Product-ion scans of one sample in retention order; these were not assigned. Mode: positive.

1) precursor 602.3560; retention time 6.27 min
```text
529.9514; I=1000
310.1164; I=962
205.1162; I=884
265.1084; I=847
444.3209; I=845
355.0747; I=780
114.0901; I=777
541.4053; I=690
207.0654; I=651
380.4637; I=631
99.0451; I=622
585.2736; I=583
478.9204; I=573
602.3639; I=573
266.1302; I=563
585.3467; I=457
297.0379; I=447
350.1334; I=447
```

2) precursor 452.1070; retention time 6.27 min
```text
305.1015; I=1000
207.0683; I=516
265.1074; I=345
149.0212; I=319
247.0602; I=257
206.0800; I=196
149.0303; I=185
215.0579; I=142
287.0945; I=66
405.2478; I=66
395.0805; I=63
266.9006; I=57
315.1182; I=56
395.2301; I=54
161.0580; I=49
372.3219; I=46
304.2179; I=43
353.0688; I=43
```

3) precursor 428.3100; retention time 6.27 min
```text
142.1236; I=1000
346.1383; I=404
242.2126; I=383
142.1297; I=324
314.2349; I=313
371.0831; I=271
276.7438; I=253
229.0594; I=229
60.0478; I=215
380.2021; I=167
143.1322; I=134
143.1246; I=128
410.3459; I=124
284.1310; I=122
95.0891; I=113
123.0866; I=111
373.1421; I=109
149.0263; I=107
```

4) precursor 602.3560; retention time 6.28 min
```text
207.0670; I=1000
344.0850; I=954
297.0886; I=898
343.0862; I=831
169.1022; I=775
149.0283; I=549
512.2489; I=472
594.9629; I=472
355.0851; I=458
298.0911; I=422
355.0731; I=422
99.0415; I=408
172.1414; I=408
480.5028; I=380
286.0919; I=359
187.1238; I=352
478.7496; I=352
219.1217; I=345
```

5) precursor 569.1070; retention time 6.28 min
```text
229.0476; I=1000
207.0646; I=158
230.0529; I=90
149.0232; I=57
171.0039; I=38
```

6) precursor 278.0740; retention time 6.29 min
```text
201.0469; I=1000
159.0129; I=162
103.0534; I=54
159.0226; I=48
```

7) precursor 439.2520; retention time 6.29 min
```text
256.2279; I=1000
238.2200; I=272
358.1400; I=100
193.0549; I=87
149.0251; I=82
257.2359; I=57
215.0933; I=55
422.1843; I=54
215.0553; I=53
268.2110; I=48
215.1028; I=47
105.0744; I=47
287.1670; I=45
333.9987; I=44
161.1377; I=43
265.1026; I=43
147.0878; I=42
235.1137; I=42
```

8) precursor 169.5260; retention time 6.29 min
```text
115.0562; I=1000
141.0717; I=258
142.0648; I=200
154.0858; I=168
93.0636; I=131
127.0512; I=128
142.0823; I=122
125.0374; I=116
155.0851; I=101
128.0541; I=92
151.0574; I=89
116.0510; I=86
155.0744; I=80
72.9442; I=76
153.0783; I=76
128.0668; I=73
141.0797; I=69
116.0587; I=61
```

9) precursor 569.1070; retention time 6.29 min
```text
229.0474; I=1000
207.0651; I=224
230.0490; I=57
149.0233; I=40
171.0047; I=35
```

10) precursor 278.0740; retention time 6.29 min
```text
201.0473; I=1000
159.0130; I=176
103.0538; I=62
173.0538; I=39
250.1137; I=36
```

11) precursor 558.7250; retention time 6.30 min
```text
281.1156; I=1000
327.0933; I=628
114.0926; I=622
207.0738; I=597
458.8156; I=473
474.4052; I=434
228.1564; I=425
352.7961; I=363
510.0526; I=358
207.0612; I=341
424.3321; I=327
455.6971; I=314
323.2312; I=310
268.2152; I=304
301.0767; I=292
353.2984; I=292
341.2516; I=270
531.4357; I=248
```

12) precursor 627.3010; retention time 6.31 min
```text
369.1927; I=1000
265.1051; I=231
370.2077; I=177
407.2382; I=142
369.2166; I=125
207.0643; I=120
393.2526; I=83
207.0737; I=77
293.0873; I=72
331.7028; I=69
263.1028; I=66
471.1687; I=64
231.0503; I=60
539.3675; I=60
403.1037; I=56
556.4246; I=53
255.0997; I=50
375.1041; I=50
```

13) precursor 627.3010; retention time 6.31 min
```text
369.1942; I=1000
627.3036; I=288
265.1160; I=227
215.0947; I=222
207.0677; I=175
265.0993; I=167
421.1269; I=156
196.1786; I=144
370.2051; I=138
352.1714; I=130
149.0278; I=106
389.8066; I=98
293.1552; I=96
171.0694; I=92
501.0929; I=92
305.1471; I=84
508.3217; I=84
587.1782; I=82
```

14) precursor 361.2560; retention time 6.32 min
```text
279.2074; I=1000
179.1178; I=464
197.1282; I=309
280.2112; I=171
269.0941; I=79
261.1964; I=78
301.1199; I=35
```

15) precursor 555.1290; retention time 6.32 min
```text
265.1046; I=1000
207.0634; I=624
207.0760; I=511
229.0466; I=463
265.1215; I=237
363.1067; I=222
381.1259; I=175
412.9939; I=166
229.0581; I=156
449.1480; I=155
382.1426; I=151
497.1119; I=135
305.0975; I=131
183.1557; I=127
305.0679; I=124
363.1187; I=114
474.2995; I=109
149.0204; I=109
```

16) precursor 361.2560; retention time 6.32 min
```text
279.2069; I=1000
179.1187; I=393
197.1295; I=359
280.2108; I=147
269.0910; I=61
261.1980; I=46
269.1038; I=35
241.0980; I=33
```

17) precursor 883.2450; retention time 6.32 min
```text
453.1175; I=1000
454.1207; I=156
660.6141; I=42
636.4580; I=31
```

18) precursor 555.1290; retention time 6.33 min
```text
265.1095; I=1000
207.0672; I=538
149.0219; I=265
363.1056; I=252
229.0433; I=233
229.0532; I=143
157.0574; I=111
208.0713; I=111
416.2196; I=106
369.1906; I=103
251.0961; I=87
215.0922; I=85
381.1193; I=84
247.1028; I=79
277.0640; I=77
364.1208; I=74
477.8929; I=69
238.1162; I=68
```

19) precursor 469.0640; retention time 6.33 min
```text
114.0931; I=1000
207.0677; I=287
155.1318; I=247
196.1724; I=230
322.2551; I=225
326.2765; I=225
155.1387; I=223
149.0223; I=217
268.2132; I=201
210.1478; I=191
228.1714; I=191
196.1810; I=188
265.1117; I=171
266.2136; I=163
301.2443; I=143
266.2232; I=139
204.9832; I=138
411.3186; I=137
```

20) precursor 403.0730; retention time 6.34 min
```text
114.0890; I=1000
311.1690; I=712
149.0201; I=704
207.0631; I=700
149.0264; I=693
166.1243; I=675
324.2394; I=614
229.0427; I=534
317.1952; I=503
363.1783; I=466
142.0796; I=429
322.1157; I=374
317.0636; I=319
216.0985; I=314
138.1263; I=301
337.2242; I=301
208.1737; I=294
179.1282; I=282
```

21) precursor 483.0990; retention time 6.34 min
```text
251.0902; I=1000
335.1131; I=371
251.1028; I=371
207.0597; I=338
385.0289; I=338
114.0912; I=317
252.0982; I=297
283.2345; I=285
284.2198; I=276
233.1176; I=249
379.2956; I=237
363.0736; I=228
425.7173; I=222
264.1995; I=219
385.0072; I=219
149.0275; I=217
295.1230; I=206
327.1283; I=202
```

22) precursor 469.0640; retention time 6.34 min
```text
114.0925; I=1000
149.0249; I=354
268.2177; I=337
182.1646; I=242
273.1600; I=209
204.9822; I=195
265.1245; I=193
171.0712; I=165
323.2466; I=165
266.2328; I=157
261.1278; I=151
387.2416; I=151
100.1129; I=147
207.0697; I=145
268.2097; I=144
210.1475; I=142
303.2357; I=142
324.2682; I=130
```

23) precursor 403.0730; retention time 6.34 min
```text
149.0214; I=1000
114.0933; I=458
207.0637; I=446
232.2166; I=311
235.1208; I=283
239.2071; I=283
229.0555; I=266
261.1792; I=249
386.2961; I=246
107.0548; I=233
171.0119; I=233
201.0392; I=229
150.0265; I=213
207.0740; I=186
149.0317; I=180
265.1091; I=172
115.9767; I=160
173.1056; I=160
```

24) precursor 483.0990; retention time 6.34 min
```text
251.0921; I=1000
207.0627; I=668
282.2056; I=646
149.0252; I=558
339.0302; I=482
396.0709; I=468
229.0470; I=450
327.1320; I=425
385.0217; I=425
385.0080; I=404
251.0686; I=339
361.3144; I=289
338.0223; I=271
335.1198; I=250
114.0916; I=243
326.2746; I=214
364.8217; I=214
333.2631; I=209
```

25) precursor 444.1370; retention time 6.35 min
```text
345.0582; I=1000
273.0753; I=519
278.1360; I=115
274.0790; I=74
346.0579; I=69
247.0597; I=63
171.0056; I=48
207.0684; I=40
```

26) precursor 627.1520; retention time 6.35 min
```text
265.1077; I=1000
403.1009; I=566
375.1061; I=178
149.0223; I=167
207.0681; I=146
511.1579; I=107
363.0722; I=89
479.1577; I=89
404.1010; I=62
266.1084; I=61
207.0592; I=60
```

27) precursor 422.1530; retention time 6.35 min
```text
149.0235; I=1000
256.1539; I=907
98.0241; I=805
207.0648; I=408
180.1093; I=305
256.1671; I=247
180.0981; I=243
170.1173; I=220
156.0668; I=210
116.0342; I=158
257.1555; I=142
238.1496; I=125
174.0779; I=114
208.0679; I=96
83.0871; I=96
140.1434; I=94
128.0675; I=94
181.1067; I=89
```

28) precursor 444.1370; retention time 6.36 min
```text
345.0591; I=1000
273.0735; I=431
278.1374; I=160
346.0650; I=111
247.0558; I=86
274.0799; I=51
247.0636; I=39
```

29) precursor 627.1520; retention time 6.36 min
```text
265.1074; I=1000
403.1021; I=642
149.0237; I=176
207.0642; I=149
511.1614; I=111
404.1027; I=107
266.1128; I=103
375.1077; I=69
479.1531; I=65
363.0719; I=59
```

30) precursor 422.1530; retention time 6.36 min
```text
256.1533; I=1000
149.0241; I=949
98.0243; I=762
207.0648; I=408
256.1661; I=357
180.0996; I=283
174.0782; I=161
83.0869; I=123
180.1121; I=119
128.0692; I=112
288.1593; I=99
139.0386; I=98
238.1475; I=92
150.0286; I=87
156.0622; I=87
156.0719; I=83
116.0344; I=80
154.1230; I=68
```

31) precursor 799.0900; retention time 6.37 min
```text
207.0657; I=1000
799.0945; I=736
781.0814; I=377
427.0109; I=199
208.0710; I=122
633.0714; I=121
149.0223; I=93
782.0926; I=67
782.0668; I=41
149.0311; I=36
```

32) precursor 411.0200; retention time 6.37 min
```text
352.9963; I=1000
149.0229; I=972
114.0971; I=467
149.0324; I=361
114.0894; I=356
266.2185; I=212
394.2069; I=200
121.0313; I=198
182.2104; I=187
295.0649; I=182
186.0923; I=180
309.2666; I=164
211.1546; I=159
83.0856; I=150
165.0643; I=148
248.2207; I=148
369.1967; I=139
207.0685; I=136
```

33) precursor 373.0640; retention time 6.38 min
```text
149.0241; I=1000
297.0442; I=81
331.2038; I=78
356.1792; I=73
207.0594; I=64
166.0971; I=63
240.1209; I=61
356.1937; I=60
290.1336; I=60
146.0601; I=58
207.0677; I=54
90.0610; I=54
205.1608; I=52
172.1133; I=50
213.0671; I=49
121.0268; I=48
206.0828; I=44
327.1819; I=42
```

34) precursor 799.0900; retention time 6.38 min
```text
207.0651; I=1000
799.0972; I=653
781.0916; I=241
633.0662; I=216
427.0128; I=153
781.0688; I=144
149.0246; I=116
782.0783; I=93
208.0665; I=60
575.0266; I=56
208.0775; I=37
576.0401; I=33
```

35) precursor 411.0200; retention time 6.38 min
```text
149.0260; I=1000
352.9917; I=696
207.0672; I=526
114.0912; I=520
353.1057; I=304
205.0850; I=265
353.0040; I=230
100.1113; I=208
140.1189; I=191
357.2912; I=189
114.0865; I=182
197.0235; I=181
151.1167; I=164
167.9993; I=161
394.2261; I=161
209.1703; I=154
205.0930; I=152
256.7345; I=151
```

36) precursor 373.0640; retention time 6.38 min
```text
149.0278; I=1000
149.0203; I=722
204.9804; I=433
297.0374; I=303
171.0531; I=281
333.1669; I=201
207.0614; I=177
214.7750; I=157
356.1844; I=124
327.1725; I=111
152.0379; I=104
148.1240; I=102
253.0936; I=102
333.1905; I=98
217.1055; I=86
150.0256; I=84
131.0873; I=82
129.0628; I=80
```

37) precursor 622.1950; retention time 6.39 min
```text
265.1044; I=1000
381.1204; I=733
207.0652; I=719
157.0523; I=376
265.1178; I=240
207.0802; I=186
149.0276; I=159
175.0605; I=149
414.3448; I=110
382.1272; I=93
266.1194; I=85
149.0178; I=81
208.0689; I=79
157.0430; I=66
605.2692; I=60
189.0561; I=59
547.1580; I=51
586.4565; I=50
```

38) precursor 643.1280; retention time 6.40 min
```text
643.1324; I=1000
207.0665; I=164
265.1045; I=163
156.1405; I=123
322.0817; I=120
626.3181; I=114
197.0633; I=108
419.0764; I=103
204.9769; I=94
515.9883; I=94
475.0840; I=81
263.0292; I=79
202.0669; I=77
303.1995; I=70
604.0199; I=69
389.2268; I=67
204.9909; I=66
469.0844; I=65
```

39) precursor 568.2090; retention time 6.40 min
```text
229.0505; I=1000
207.0689; I=507
359.1681; I=341
330.1402; I=336
232.0711; I=287
261.0889; I=279
448.7820; I=243
359.1502; I=191
341.2553; I=183
551.1638; I=149
421.1159; I=142
412.2326; I=134
171.1205; I=130
207.0582; I=123
560.3055; I=116
214.1929; I=107
384.1240; I=103
363.0764; I=93
```

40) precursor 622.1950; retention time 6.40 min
```text
265.1090; I=1000
207.0738; I=367
157.0507; I=287
207.0635; I=274
381.1156; I=254
381.1331; I=214
149.0241; I=202
266.1263; I=137
266.1103; I=72
189.0618; I=66
305.3125; I=51
472.3599; I=50
523.3976; I=50
550.8653; I=50
297.2604; I=48
322.1437; I=48
363.1107; I=47
175.0639; I=46
```

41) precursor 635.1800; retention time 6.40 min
```text
265.1066; I=1000
461.1548; I=499
207.0663; I=239
421.1455; I=227
421.1002; I=223
403.1033; I=196
215.0920; I=185
566.7832; I=180
421.1233; I=174
415.7842; I=158
213.1921; I=153
248.1035; I=153
521.2335; I=134
531.0596; I=129
469.1685; I=126
301.1052; I=123
429.8313; I=118
559.1426; I=113
```

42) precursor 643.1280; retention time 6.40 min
```text
265.1144; I=1000
597.3135; I=1000
263.0194; I=894
469.0813; I=821
266.1093; I=786
207.0619; I=750
265.1003; I=690
175.0983; I=655
481.3989; I=655
209.0881; I=547
393.2421; I=547
421.0724; I=537
224.1294; I=511
263.0373; I=501
493.1729; I=464
323.1957; I=452
405.1169; I=452
576.4269; I=429
```

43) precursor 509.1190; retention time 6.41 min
```text
229.0478; I=1000
491.2452; I=899
452.2251; I=871
428.0079; I=705
149.0300; I=648
265.1205; I=635
390.1894; I=611
265.1093; I=570
354.2681; I=570
337.2112; I=546
351.0895; I=491
365.2092; I=491
209.1388; I=445
368.9724; I=445
470.8169; I=445
247.0810; I=397
427.0209; I=389
428.0306; I=380
```

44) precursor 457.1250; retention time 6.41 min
```text
193.0489; I=1000
149.0227; I=842
251.0938; I=309
149.0328; I=177
207.0665; I=86
150.0313; I=76
265.1078; I=65
189.0556; I=64
161.0617; I=56
440.2174; I=51
229.0452; I=46
439.2043; I=45
252.0914; I=38
194.0576; I=34
348.2378; I=31
```

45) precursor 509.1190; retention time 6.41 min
```text
265.1071; I=1000
450.2535; I=711
393.2514; I=526
509.1163; I=503
427.2082; I=492
209.1715; I=416
207.0651; I=414
393.1724; I=399
286.1883; I=393
491.2754; I=370
265.1212; I=367
472.8632; I=341
393.0688; I=335
198.0878; I=330
114.0948; I=324
100.1143; I=313
267.0952; I=307
248.1489; I=295
```

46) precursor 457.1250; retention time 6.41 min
```text
149.0240; I=1000
193.0488; I=711
251.0910; I=266
193.0623; I=97
207.0656; I=93
265.1064; I=58
150.0307; I=57
251.1082; I=42
229.0465; I=39
252.0937; I=34
161.0587; I=32
```

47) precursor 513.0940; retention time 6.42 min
```text
265.1077; I=1000
114.0959; I=354
414.1147; I=283
207.0620; I=257
215.1591; I=239
251.0973; I=226
251.0831; I=214
266.1079; I=212
185.0804; I=208
284.2247; I=208
385.1638; I=186
431.2478; I=181
149.0203; I=173
267.0868; I=173
330.9770; I=173
427.1690; I=173
150.0370; I=168
385.1767; I=168
```

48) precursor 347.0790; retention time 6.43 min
```text
99.0083; I=1000
185.0528; I=739
185.0411; I=435
117.0714; I=191
139.0378; I=188
165.0582; I=171
165.0502; I=126
166.0551; I=125
148.0398; I=110
117.0800; I=110
117.0649; I=98
145.0228; I=95
329.1488; I=95
261.1158; I=94
243.0842; I=87
114.0908; I=83
121.1083; I=78
157.0622; I=78
```

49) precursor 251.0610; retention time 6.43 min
```text
149.0241; I=1000
121.0275; I=171
150.0262; I=51
115.0496; I=34
```

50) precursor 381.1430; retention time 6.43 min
```text
149.0238; I=1000
205.1051; I=286
259.1105; I=247
207.0637; I=162
231.1262; I=155
157.0470; I=136
150.0269; I=121
231.1102; I=115
207.0738; I=112
138.0774; I=104
167.1140; I=101
205.0969; I=97
157.0611; I=94
117.0722; I=89
217.0991; I=88
241.0963; I=87
216.0960; I=72
253.1161; I=71
```

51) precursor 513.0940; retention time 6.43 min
```text
207.0727; I=1000
251.0887; I=684
149.0249; I=591
207.0615; I=549
213.1385; I=472
251.0976; I=345
484.7624; I=343
126.0977; I=332
322.2525; I=326
149.0168; I=314
423.1638; I=304
495.3205; I=281
161.0874; I=276
310.1136; I=264
324.7603; I=247
366.2489; I=231
265.1141; I=219
284.1524; I=219
```

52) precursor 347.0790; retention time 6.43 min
```text
185.0461; I=1000
99.0100; I=781
117.0695; I=388
165.0549; I=202
139.0370; I=100
216.1755; I=99
243.0934; I=99
114.0940; I=96
256.1404; I=92
117.0782; I=83
176.1154; I=83
265.1058; I=82
139.0465; I=77
117.0602; I=76
179.0905; I=74
109.0677; I=69
147.1025; I=68
118.0744; I=67
```

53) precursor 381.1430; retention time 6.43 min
```text
149.0227; I=1000
205.1020; I=288
231.1201; I=248
99.0093; I=228
157.0511; I=174
189.0522; I=172
207.0602; I=146
259.1101; I=138
207.0712; I=109
217.1053; I=79
150.0336; I=75
167.1159; I=75
78.0462; I=74
210.1306; I=71
216.0983; I=63
242.1187; I=60
229.1044; I=52
318.2246; I=51
```

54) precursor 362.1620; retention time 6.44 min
```text
207.0660; I=1000
149.0236; I=636
204.0700; I=223
208.0789; I=94
208.0680; I=91
205.0711; I=64
171.0899; I=51
321.1636; I=41
99.0056; I=41
91.0546; I=36
121.0251; I=36
114.0934; I=35
344.3267; I=33
204.0552; I=32
```

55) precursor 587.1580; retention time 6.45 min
```text
207.0665; I=1000
149.0253; I=319
208.0709; I=151
157.0495; I=83
265.1133; I=56
215.0963; I=50
158.0539; I=30
```

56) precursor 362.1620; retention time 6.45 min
```text
207.0668; I=1000
149.0240; I=394
204.0656; I=250
150.0281; I=51
121.0294; I=49
205.1048; I=47
114.0910; I=46
99.0150; I=42
205.0963; I=34
```

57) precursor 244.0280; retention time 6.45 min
```text
145.0971; I=1000
133.1100; I=833
186.1384; I=800
83.0929; I=783
232.0225; I=600
128.0556; I=567
162.0977; I=533
172.1153; I=533
214.1741; I=533
193.0905; I=516
93.0381; I=450
131.0886; I=433
91.0530; I=417
107.0846; I=417
130.0713; I=417
175.0065; I=417
135.0138; I=400
174.0753; I=400
```

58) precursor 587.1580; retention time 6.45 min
```text
207.0679; I=1000
149.0238; I=354
381.1099; I=107
265.1082; I=61
208.0725; I=55
157.0482; I=53
189.0569; I=50
157.0559; I=45
289.1173; I=40
88.0486; I=36
496.3838; I=32
466.3761; I=31
```

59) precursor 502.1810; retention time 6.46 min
```text
403.1012; I=1000
331.1175; I=194
404.1049; I=128
305.1006; I=77
332.1133; I=44
```

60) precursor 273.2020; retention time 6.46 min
```text
191.1555; I=1000
164.1468; I=287
109.0750; I=127
82.0654; I=121
192.1604; I=120
189.0982; I=89
117.0756; I=83
175.0857; I=79
131.0882; I=65
130.0280; I=62
161.0985; I=58
109.0848; I=54
198.0602; I=45
121.0800; I=44
119.0863; I=43
147.0804; I=42
169.1096; I=42
133.0660; I=40
```

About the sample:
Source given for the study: cover crops
Preparation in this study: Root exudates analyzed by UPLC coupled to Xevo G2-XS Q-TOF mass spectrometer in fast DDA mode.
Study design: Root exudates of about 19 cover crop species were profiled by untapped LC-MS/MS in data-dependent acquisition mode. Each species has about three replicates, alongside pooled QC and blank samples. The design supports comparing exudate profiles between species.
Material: root exudate
Study: CoverCrop RootExudates LCMS/MS DDA
Keywords: cover crops
Accession: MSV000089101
